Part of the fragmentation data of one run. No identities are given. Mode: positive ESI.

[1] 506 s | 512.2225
495.2248/100 494.3751/40 467.3376/24 503.3411/19 408.2533/12 469.0007/11 453.0466/10 496.1964/9 470.8623/8 477.2845/8 339.1819/8 448.7296/8 452.1946/8 354.4313/7 431.0283/7 476.2601/7 436.1035/7 409.8325/6 455.1790/6 427.0436/6 294.2187/6 361.9826/5 468.1735/5 482.0261/4 323.3959/4 434.1851/4 483.9898/4 113.0922/4 353.1656/4 439.5355/4 310.3012/3 256.1683/3

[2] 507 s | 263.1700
245.1415/100 231.2886/43 221.1104/22 235.1566/21 151.1967/16 207.1118/14 246.1252/12 217.1607/11 167.1137/8 203.1400/7 208.0418/7 135.1107/6 201.2107/6 177.1524/6 190.0916/5 165.2087/4 227.1895/4 187.2184/4 150.1691/4 243.2411/4 149.1415/4 153.1188/4 205.1558/3 163.0978/3

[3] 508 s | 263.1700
245.2575/100 231.2001/58 207.1619/21 221.1925/16 203.2103/16 189.1330/11 217.2648/11 175.0266/10 235.2484/9 149.1643/9 227.2465/8 205.2151/6 191.2317/6 153.1027/5 135.0468/4 177.1263/4 219.1965/4 117.0683/3 167.0815/3

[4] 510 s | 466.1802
449.1159/100 457.7201/17 421.4619/12 447.7570/8 403.2976/7 382.1903/6 406.2713/4 255.1418/4 434.1562/4 449.9764/4 435.3911/3 389.3023/3 437.2960/3

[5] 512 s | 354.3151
103.0403/100 323.1690/76 309.2223/63 175.1174/55 337.3138/44 336.3815/43 267.1330/27 298.1451/17 318.3056/12 297.2473/11 293.0069/10 277.1898/8 249.1848/7 265.2082/7 278.2483/7 313.1022/7 294.1700/7 322.2480/7 221.2021/6 253.2252/6 291.2716/6 199.2006/6 327.0522/6 281.3182/6 278.9727/5 312.1577/5 324.0799/4 296.0563/4 299.1423/3 266.3095/3

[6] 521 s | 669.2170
624.3698/100 651.3573/70 623.4226/30 625.1945/28 462.9231/28 557.2861/27 640.9305/23 660.6072/23 283.2897/20 538.2559/18 633.3428/17 462.0260/16 468.9539/16 527.2455/14 630.8815/12 471.5328/12 634.2623/12 613.3705/12 222.0602/12 607.1849/11 581.4202/10 209.1618/10 630.2053/9 496.3476/9 636.0945/9 332.3676/8 363.8462/8 489.2133/8 653.4792/8 340.1932/7 436.0429/6 547.7289/6 337.2107/6 615.6130/6 383.4579/5 569.3737/5

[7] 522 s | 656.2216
611.1613/100 555.0997/45 423.0038/16 324.0390/5 451.1351/5 278.8047/4 424.2520/4 387.0306/4 632.3367/4 494.7722/4 319.3175/4

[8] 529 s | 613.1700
557.0936/100 556.1496/78 555.1862/14

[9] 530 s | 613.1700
557.0709/100 556.1489/71 555.2408/14 557.8290/4

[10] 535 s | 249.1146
217.0414/100 231.2018/56 221.0861/28 193.0321/13 207.1088/11 205.1339/9 165.1610/7 153.1190/6 161.1378/5 177.1866/5 213.1848/5 176.0803/5 191.1946/5 169.2120/4 189.2034/3

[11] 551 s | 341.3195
341.3174/100 324.9875/62 339.2132/34 285.0760/34 123.1178/27 217.2660/24 225.0751/22 319.6760/21 109.1019/20 294.7809/19 207.2589/18 333.6563/18

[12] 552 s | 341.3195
278.2430/100 296.2076/65 323.2415/56 309.2592/25 313.2607/23 295.1801/20 253.2259/14 324.3041/12 299.2287/12 281.2333/9 267.2024/7 239.1412/5 241.0235/5 286.2637/4 258.1315/4 307.2874/4 283.2530/4 264.0409/4 192.9824/3 172.1503/3 325.2569/3 277.2749/3 265.2299/3 257.0826/3 209.1628/3

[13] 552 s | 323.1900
323.1877/100 115.0399/37 207.1031/22 239.1297/20 291.1614/12 231.1396/11 249.1505/7 183.0664/7 235.0983/6 263.1663/5 209.1552/5 277.0885/4 191.1442/3 193.0662/3 245.1553/3 151.0400/3 306.2451/2 189.1290/2 236.1792/2 267.1246/1 305.1771/1 247.1716/1

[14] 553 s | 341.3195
278.1657/100 323.3111/43 296.2726/32 285.0817/10 309.1804/10 324.1626/10 279.1845/9 281.1863/8 313.2269/8 267.1756/7 225.0901/6 305.2243/5 269.2106/5 239.1546/5 253.2381/5 133.0272/4 251.1498/3 179.0741/3 193.0819/3

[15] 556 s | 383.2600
278.2224/100 365.3642/37 366.3043/13 351.2564/10 347.3056/7 323.2482/7 279.0519/6 309.0284/5 327.1245/4 293.2468/4 341.2084/3

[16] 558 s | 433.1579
377.0767/100 320.9945/43 433.1599/39 279.0682/32 215.0651/11 244.9724/11 223.0091/11 335.1804/8 322.9195/6 187.1654/3 378.1215/3

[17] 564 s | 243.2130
173.1517/100 187.1705/94 159.1460/50 161.1262/40 201.1810/39 215.1564/35 147.1213/28 145.0740/28 131.0963/23 175.2120/20 121.1161/15 135.1664/13 133.1356/10 119.1304/10 225.1909/10 109.0841/7 163.1979/5 105.1054/5 123.1612/5 107.1423/4

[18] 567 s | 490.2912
473.3009/100 472.2066/63 481.4964/29 427.2795/27 455.2771/26 195.0841/24 413.4080/24 445.2339/23 369.2278/22 435.2430/18 367.3452/15 432.0409/14 414.3281/13 405.1838/13 458.3157/12 446.1466/12 391.1281/12 284.0267/8 376.3260/8 406.1147/7 355.2935/7 261.2458/7 193.7720/7 375.2831/7 459.1837/7 347.1635/7 329.3852/6 132.0960/5 363.2382/5 212.0888/5 209.1335/5 447.4355/5 348.1697/5 285.1630/5 390.1172/4 395.3304/4

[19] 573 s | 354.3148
103.1302/100 309.2566/84 267.0290/62 337.2287/55 175.1128/50 336.2679/39 209.0852/26 310.0602/19 297.9071/16 296.3592/15 307.3404/15 291.1605/13 269.1059/10 285.1115/9 322.1929/6 319.6791/6 295.1812/6 95.1008/6 254.1163/5 282.2684/5 216.0603/5 323.1067/5 275.2786/4 248.2864/4 327.1877/4 276.1080/4 190.9918/4 339.2632/4

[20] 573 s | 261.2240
243.1816/100 163.1080/18 149.1006/15 135.0875/9 177.1288/8 161.1171/8 173.1076/8 147.0689/7 187.1320/5 159.1954/5 121.0656/5 145.0834/5 233.2781/5 153.1049/4 215.2335/3

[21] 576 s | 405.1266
349.0723/100 387.2274/14

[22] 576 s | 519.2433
449.1516/100 393.0892/73 260.9943/32 337.0271/12 333.0754/9 213.0572/8 308.7522/4 178.1138/4 460.7350/4 450.4187/4 405.1160/4 131.9874/4 219.2638/4 128.9560/4 111.9610/4

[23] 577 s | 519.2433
449.1145/100 393.0893/17 502.2277/7 463.1293/6 501.2859/6

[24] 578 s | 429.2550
219.1397/100 359.0311/53 98.9850/37 341.0207/23 149.0459/16 208.9547/14 167.0567/7

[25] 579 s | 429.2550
219.1131/100 341.0233/84 318.9648/46 411.2897/42 208.9721/11 412.2433/9 420.6810/6 342.0778/6 384.2798/5 359.1475/5 365.2905/4 320.0753/4 343.0610/3 421.3835/3

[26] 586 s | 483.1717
465.2787/100 419.0748/29 427.1606/25 466.1769/25 398.1706/23 439.2894/22 379.1245/21 425.3415/20 474.8687/18 405.2918/17 455.1525/16 373.8804/16 401.1692/15 453.2034/14 464.3464/14 423.1688/14 435.0955/13 451.2589/13 371.3671/12 474.1263/11 455.9128/10 213.0022/10 437.3859/10 386.3409/10 447.2574/9 276.3008/9 326.2128/8 200.0637/8 398.9623/8 397.2267/8 441.2493/7 325.3154/7 361.1133/7 226.1089/7 395.2154/6 185.0889/6

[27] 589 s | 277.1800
277.1820/100 221.1184/35 165.0558/7 193.1264/3 109.0222/3 251.1559/3 104.0331/2 209.9799/2

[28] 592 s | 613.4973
318.1963/100 557.1754/42 595.3474/35 356.1608/25 357.1262/20 358.0801/17 558.2139/12 556.2454/11 582.5555/10 525.3717/7 355.2617/7 577.5549/5 596.1351/5 303.1554/5 359.0166/5 569.2625/5 603.7785/4 441.3354/4 481.3300/4 316.3173/3 377.1853/3 550.2302/3 528.2704/3 371.1056/3

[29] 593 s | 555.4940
538.5082/100 521.4827/25 520.5068/20 503.4559/5 278.2314/4

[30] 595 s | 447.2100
391.1165/100 353.1563/61 353.8737/3

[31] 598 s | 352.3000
352.2988/100 169.1347/18 223.1442/12 170.0127/5 200.0607/4 316.2260/3 172.0293/3 184.1707/3 284.0787/3 115.9451/3 252.0061/3 100.0206/2 160.1830/2

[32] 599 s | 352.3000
165.0175/100 335.3603/61 294.2895/57 334.1808/36 317.1964/20 289.1766/20 307.2794/19 320.2313/16 292.2731/13 223.2344/11 316.3209/8 324.2543/8 169.1166/7 308.2742/7 277.0343/7 304.3427/6 295.3604/6 279.2865/5 254.2738/5 238.2790/4 288.2233/4 297.2810/4 246.0854/4 161.0975/4 278.2398/4 265.0491/4 189.1978/4 315.1876/3 253.2445/3 332.3449/3 158.0528/3 323.2415/3

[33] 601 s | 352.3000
165.0572/100 335.3040/72 294.2836/63 334.2953/45 307.2769/18 316.2643/17 320.2157/14 293.1040/12 324.1813/11 189.0741/8 299.2798/8 289.1592/8 291.9484/7 223.2275/7 207.2329/6 147.1684/6 296.3610/5 250.1584/5 295.2688/5 278.1131/5 263.1639/5 194.1597/4 169.1803/4 332.2566/4 283.0301/4 137.9940/4 155.8363/4 280.1457/4 271.2178/4 242.1651/3 121.1136/3 317.2824/3

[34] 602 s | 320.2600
320.2580/100 303.3107/51 302.3617/30 288.3421/13 260.1440/10 312.8328/8 304.0299/7 237.1333/6 208.0670/6 291.0508/6 147.0362/5 292.2868/5 285.3285/5 192.1121/4 262.8712/4 241.1155/3 223.0899/3 194.2484/3 137.1136/3 259.1952/3 249.1857/3 179.1288/3 134.1214/3 256.2343/3 191.0657/3 261.2378/2 184.1776/2 257.0383/2 266.2617/2 205.0598/2 187.0410/2 301.0580/2

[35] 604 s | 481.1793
451.1472/100 425.0981/66 395.0769/23 387.2263/3 425.8055/3

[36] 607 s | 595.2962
481.1786/100 451.1667/21 502.1051/12 395.1062/11 108.0452/10 425.1154/7 539.2310/5 527.4448/5 340.1291/5 289.9020/5 557.7050/4 96.0238/4

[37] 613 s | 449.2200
449.2159/100 354.1939/77 355.1964/58 392.1500/36 393.1523/26 165.0324/26 353.1903/16 298.1310/13 166.0358/11 299.1336/7 391.1463/7 242.0677/6 297.1277/6 167.0369/5 241.0644/5 95.0265/4 243.0690/3 161.0743/2

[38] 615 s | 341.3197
278.2397/100 323.3332/66 223.2517/20 277.3257/12 309.1024/11 251.2223/10 281.2277/9 305.1975/8 279.2400/7 324.1917/7 269.2531/7 312.9584/5 299.2906/3 325.1425/3

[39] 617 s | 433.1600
377.0687/100 320.9430/90 433.1568/41 322.8957/39 279.0590/31 244.9604/14 215.1628/12 335.1490/10 223.0000/9 319.0006/7 210.9171/5 208.9642/4 321.9276/4 388.2070/4 378.0422/3

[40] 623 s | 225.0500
207.2037/100 209.0300/40 189.2307/14 208.2248/13 165.1851/12 193.1798/11 179.1347/10 169.0164/10 151.0844/8 143.0463/6 210.9985/5 149.0661/5 209.7651/5 197.1451/4 155.1472/4 181.2141/3 95.1160/3

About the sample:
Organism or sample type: Mus musculus
Instrument: LTQ Orbitrap Velos
Preparation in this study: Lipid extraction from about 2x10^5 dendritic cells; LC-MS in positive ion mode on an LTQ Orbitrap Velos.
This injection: treatment: West Nile virus wild type (WNV-NY); method: lipidomics, positive mode, LTQ Orbitrap Velos; material: dendritic cells; time: 8 h
Data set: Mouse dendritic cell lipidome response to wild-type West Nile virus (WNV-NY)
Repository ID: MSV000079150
